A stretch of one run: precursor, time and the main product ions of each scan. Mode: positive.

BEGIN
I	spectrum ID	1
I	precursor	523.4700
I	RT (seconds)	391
# mz, rel_int
69.037, 4
71.052, 6
81.038, 15
83.057, 12
85.071, 11
86.072, 2
95.057, 31
96.061, 3
97.071, 7
99.087, 4
109.074, 26
110.080, 4
111.089, 7
119.060, 5
123.091, 21
135.093, 5
137.109, 14
145.079, 2
151.124, 6
165.141, 3
166.146, 2
207.195, 8
225.204, 4
242.140, 2
283.251, 3
289.186, 2
520.288, 2
520.343, 4
521.297, 2
521.366, 4
521.449, 4
523.471, 100
END

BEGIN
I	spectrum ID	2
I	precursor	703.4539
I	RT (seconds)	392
# mz, rel_int
194.985, 100
195.989, 4
509.454, 18
510.457, 8
531.435, 4
703.455, 12
END

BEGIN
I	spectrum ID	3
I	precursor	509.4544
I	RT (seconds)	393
# mz, rel_int
69.036, 3
71.053, 8
81.038, 15
82.044, 4
83.055, 3
85.070, 17
95.056, 38
96.063, 3
97.072, 9
109.074, 27
110.076, 3
111.089, 8
117.043, 4
118.048, 3
119.059, 10
123.091, 23
131.062, 3
137.108, 13
145.078, 29
151.125, 3
157.075, 3
159.095, 4
165.143, 3
171.099, 4
193.176, 5
194.182, 3
207.194, 5
211.188, 16
212.189, 2
225.208, 3
228.215, 3
256.248, 22
283.252, 14
311.290, 4
507.353, 7
509.453, 100
END

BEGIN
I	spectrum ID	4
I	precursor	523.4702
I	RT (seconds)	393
# mz, rel_int
67.023, 3
69.037, 3
71.053, 7
81.038, 21
83.055, 17
85.034, 3
85.071, 16
86.030, 3
95.056, 42
96.059, 3
97.073, 10
109.074, 23
110.078, 4
111.089, 12
117.044, 2
119.062, 5
123.091, 24
125.108, 7
131.062, 4
137.108, 14
145.078, 10
152.129, 3
157.079, 7
159.094, 4
183.101, 4
207.196, 6
208.197, 3
225.208, 8
283.250, 6
289.183, 5
520.299, 5
520.359, 5
521.301, 3
521.389, 3
521.456, 3
523.469, 100
END

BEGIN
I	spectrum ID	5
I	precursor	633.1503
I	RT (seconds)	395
# mz, rel_int
73.014, 2
91.026, 1
149.022, 1
167.036, 2
169.035, 1
223.047, 6
224.049, 2
225.028, 4
226.030, 2
227.017, 1
283.035, 2
284.999, 4
285.999, 1
286.993, 3
299.051, 4
300.047, 3
301.049, 6
302.042, 1
303.010, 2
334.221, 1
355.062, 11
356.062, 5
357.059, 9
358.060, 2
359.020, 1
360.018, 1
361.017, 4
362.015, 1
371.092, 1
373.090, 2
431.080, 2
630.487, 1
631.391, 1
631.440, 1
631.510, 1
633.150, 100
END

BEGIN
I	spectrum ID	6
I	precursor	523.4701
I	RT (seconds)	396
# mz, rel_int
67.020, 3
69.036, 7
71.052, 2
81.038, 23
83.056, 7
85.073, 11
95.056, 34
97.072, 9
109.074, 27
110.076, 4
111.090, 15
112.095, 3
119.059, 5
123.092, 12
135.095, 3
137.108, 17
145.077, 4
151.126, 7
159.093, 4
165.142, 2
179.164, 3
207.196, 6
225.206, 5
230.146, 2
237.094, 3
253.093, 3
283.249, 4
520.436, 2
521.356, 4
521.461, 8
523.470, 100
END

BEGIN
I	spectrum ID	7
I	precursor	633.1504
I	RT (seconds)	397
# mz, rel_int
73.014, 3
194.985, 4
223.051, 6
224.045, 5
225.025, 7
227.025, 3
236.112, 4
281.039, 4
285.000, 5
297.066, 3
299.053, 11
301.049, 10
302.052, 4
355.057, 11
356.061, 10
357.061, 17
358.056, 3
431.086, 3
630.453, 3
631.366, 3
631.438, 3
631.497, 4
633.151, 100
END

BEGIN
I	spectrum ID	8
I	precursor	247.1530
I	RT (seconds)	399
# mz, rel_int
83.029, 4
98.032, 4
103.026, 3
107.033, 9
120.054, 8
124.062, 100
125.063, 6
148.064, 35
149.066, 4
154.052, 10
155.051, 4
165.089, 5
245.112, 3
END

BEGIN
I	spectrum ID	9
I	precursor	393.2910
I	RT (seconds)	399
# mz, rel_int
148.998, 5
391.240, 5
391.279, 32
393.289, 100
END

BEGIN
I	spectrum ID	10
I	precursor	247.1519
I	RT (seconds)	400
# mz, rel_int
120.055, 12
124.062, 100
125.064, 7
148.065, 29
149.066, 4
154.053, 7
165.094, 9
END

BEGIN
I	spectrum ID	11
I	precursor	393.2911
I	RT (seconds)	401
# mz, rel_int
149.001, 22
281.160, 6
391.199, 10
391.278, 26
393.292, 100
END

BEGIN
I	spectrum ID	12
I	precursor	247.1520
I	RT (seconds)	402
# mz, rel_int
98.031, 4
107.032, 6
120.054, 12
124.062, 100
125.064, 11
148.065, 23
154.052, 7
165.093, 9
END

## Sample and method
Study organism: Skin microbe isolates
Mass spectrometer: impact HD
Preparation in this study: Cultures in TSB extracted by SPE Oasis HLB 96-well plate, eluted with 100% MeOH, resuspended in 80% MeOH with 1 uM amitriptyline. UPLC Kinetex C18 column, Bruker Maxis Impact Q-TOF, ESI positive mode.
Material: culture extract of skin isolate
Medium: TSB
Extract: SPE HLB, 100% MeOH elution
Setting: human skin isolate
Title: Human Skin Microbiome Isolates
Repository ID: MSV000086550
